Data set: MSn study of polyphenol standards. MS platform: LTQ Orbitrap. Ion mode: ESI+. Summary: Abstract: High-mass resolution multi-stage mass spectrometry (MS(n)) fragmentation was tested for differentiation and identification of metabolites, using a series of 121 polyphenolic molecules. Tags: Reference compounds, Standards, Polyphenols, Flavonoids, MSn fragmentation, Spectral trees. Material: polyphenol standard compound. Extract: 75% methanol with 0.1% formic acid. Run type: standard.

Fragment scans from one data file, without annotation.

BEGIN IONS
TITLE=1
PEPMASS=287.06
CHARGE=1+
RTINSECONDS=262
153.018 12
165.018 11
199.023 6
213.055 11
228.042 5
230.058 9
231.066 5
241.050 16
243.066 5
245.044 16
257.045 12
258.052 19
259.061 13
269.045 8
270.053 6
273.040 100
END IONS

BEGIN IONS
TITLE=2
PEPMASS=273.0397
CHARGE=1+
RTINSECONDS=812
217.050 13
245.045 100
246.048 10
END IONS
